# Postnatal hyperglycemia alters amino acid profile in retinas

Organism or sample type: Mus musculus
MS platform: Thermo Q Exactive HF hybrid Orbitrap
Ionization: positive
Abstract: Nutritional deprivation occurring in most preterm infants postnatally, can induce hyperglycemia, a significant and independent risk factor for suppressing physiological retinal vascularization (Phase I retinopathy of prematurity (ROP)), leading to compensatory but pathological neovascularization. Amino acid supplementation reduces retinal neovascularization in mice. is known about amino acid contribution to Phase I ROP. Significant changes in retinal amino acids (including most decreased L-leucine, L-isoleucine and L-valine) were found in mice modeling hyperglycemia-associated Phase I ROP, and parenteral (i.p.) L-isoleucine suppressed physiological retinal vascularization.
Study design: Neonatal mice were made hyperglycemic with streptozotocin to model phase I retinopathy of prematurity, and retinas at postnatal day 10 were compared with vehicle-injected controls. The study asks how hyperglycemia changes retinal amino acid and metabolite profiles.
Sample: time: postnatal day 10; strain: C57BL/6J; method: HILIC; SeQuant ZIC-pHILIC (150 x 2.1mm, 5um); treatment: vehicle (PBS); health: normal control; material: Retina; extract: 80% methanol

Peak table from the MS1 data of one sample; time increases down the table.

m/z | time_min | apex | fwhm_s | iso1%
205.1180 | 10.62 | 9.3e4 | 12 | -
143.0814 | 10.62 | 6.2e4 | 14 | -
232.0425 | 10.64 | 1.4e5 | 17 | -
161.0920 | 10.64 | 1.2e5 | 13 | -
223.0809 | 10.64 | 9.8e4 | 16 | -
174.0762 | 10.64 | 8.8e4 | 10 | -
279.0472 | 10.64 | 8.3e4 | 13 | -
150.0581 | 10.64 | 8.0e4 | 10 | -
177.0691 | 10.64 | 4.6e4 | 7 | -
474.1617 | 10.64 | 4.5e4 | 12 | -
242.0742 | 10.64 | 4.0e4 | 15 | -
214.0317 | 10.64 | 3.8e4 | 14 | -
132.1308 | 10.64 | 3.8e4 | 6 | -
206.0479 | 10.67 | 2.4e5 | 15 | -
183.0432 | 10.67 | 1.9e5 | 18 | -
392.0338 | 10.67 | 1.1e5 | 11 | -
401.2141 | 10.67 | 1.1e5 | 13 | -
217.0679 | 10.67 | 9.7e4 | 11 | -
559.1582 | 10.67 | 9.3e4 | 9 | -
162.9843 | 10.67 | 6.7e4 | 15 | -
306.0615 | 10.67 | 6.7e4 | 10 | -
128.0708 | 10.67 | 6.1e4 | 16 | -
142.0476 | 10.67 | 4.9e4 | 6 | -
205.0252 | 10.67 | 4.4e4 | 13 | -
227.0069 | 10.67 | 4.3e4 | 10 | -
220.0925 | 10.67 | 4.2e4 | 13 | -
132.1580 | 10.69 | 3.5e5 | 10 | -
328.1135 | 10.69 | 2.9e5 | 12 | -
284.0795 | 10.69 | 2.5e5 | 16 | -
768.1232 | 10.69 | 2.0e5 | 12 | 28
233.1129 | 10.69 | 1.9e5 | 15 | -
203.0523 | 10.69 | 1.8e5 | 13 | -
426.0475 | 10.69 | 1.7e5 | 13 | -
120.0416 | 10.69 | 1.5e5 | 8 | -
335.0945 | 10.69 | 1.5e5 | 11 | -
146.1538 | 10.69 | 1.2e5 | 18 | -
146.0855 | 10.69 | 7.1e4 | 9 | -
448.0297 | 10.69 | 7.0e4 | 8 | -
87.0791 | 10.69 | 6.9e4 | 6 | -
146.0812 | 10.69 | 6.0e4 | 10 | -
146.1650 | 10.69 | 5.1e4 | 24 | -
339.3448 | 10.69 | 3.9e4 | 51 | -
87.0447 | 10.72 | 3.1e5 | 24 | -
136.0618 | 10.72 | 2.6e5 | 13 | -
164.0292 | 10.72 | 2.5e5 | 13 | -
309.1288 | 10.72 | 2.2e5 | 15 | -
219.1338 | 10.72 | 9.4e4 | 9 | -
384.5648 | 10.72 | 6.2e4 | 9 | -
170.0575 | 10.74 | 3.0e5 | 16 | -
133.0689 | 10.77 | 4.2e5 | 9 | -
336.0867 | 10.77 | 2.4e5 | 12 | -
259.1069 | 10.77 | 2.1e5 | 16 | -
107.0658 | 10.77 | 1.2e5 | 9 | -
132.0206 | 10.79 | 4.3e5 | 7 | -
296.0657 | 10.79 | 1.8e5 | 7 | -
178.0584 | 10.79 | 1.6e5 | 7 | -
421.1324 | 10.79 | 8.7e4 | 6 | -
104.1074 | 10.81 | 4.7e5 | 16 | -
343.1643 | 10.81 | 2.5e5 | 15 | -
136.0480 | 10.81 | 2.0e5 | 6 | -
515.2128 | 10.84 | 4.4e5 | 9 | -
479.1397 | 10.84 | 2.2e5 | 15 | -
537.1945 | 10.86 | 1.4e5 | 6 | -
87.0792 | 10.89 | 4.7e5 | 8 | -
184.0732 | 10.89 | 2.2e5 | 15 | -
72.0561 | 10.91 | 4.5e5 | 25 | -
136.0481 | 10.91 | 4.2e5 | 6 | -
284.1061 | 10.91 | 4.0e5 | 13 | -
131.9392 | 10.91 | 3.5e5 | 10 | -
132.1761 | 10.91 | 3.0e5 | 15 | -
461.6206 | 10.91 | 2.9e5 | 18 | -
628.3134 | 10.91 | 2.9e5 | 25 | -
362.0834 | 10.91 | 2.5e5 | 20 | -
72.0559 | 10.94 | 4.8e5 | 12 | -
285.1278 | 10.94 | 4.4e5 | 15 | -
115.0505 | 10.94 | 4.3e5 | 20 | -
131.6595 | 10.94 | 3.8e5 | 13 | -
651.3184 | 10.94 | 3.3e5 | 9 | -
226.1911 | 10.94 | 2.2e5 | 12 | -
904.7660 | 10.94 | 2.2e5 | 12 | -
115.4035 | 10.94 | 1.9e5 | 27 | -
656.3547 | 10.96 | 3.1e5 | 6 | -
279.2506 | 10.96 | 2.8e5 | 21 | -
416.1967 | 10.96 | 2.5e5 | 8 | -
88.3559 | 10.96 | 1.8e5 | 21 | -
136.0482 | 10.99 | 4.2e5 | 11 | -
100.5295 | 10.99 | 2.3e5 | 24 | -
131.9396 | 11.02 | 3.8e5 | 15 | -
394.2156 | 11.02 | 3.0e5 | 8 | -
353.4267 | 11.02 | 2.8e5 | 24 | -
226.1929 | 11.02 | 2.3e5 | 24 | -
333.0631 | 11.02 | 2.1e5 | 13 | -
69.8119 | 11.02 | 1.6e5 | 25 | -
133.1011 | 11.04 | 3.6e5 | 12 | -
157.0773 | 11.04 | 2.3e5 | 24 | -
115.4047 | 11.04 | 2.2e5 | 14 | -
90.0400 | 11.07 | 3.4e5 | 21 | -
90.0708 | 11.07 | 3.3e5 | 24 | -
904.7801 | 11.07 | 2.9e5 | 22 | -
87.0558 | 11.07 | 1.5e5 | 27 | -
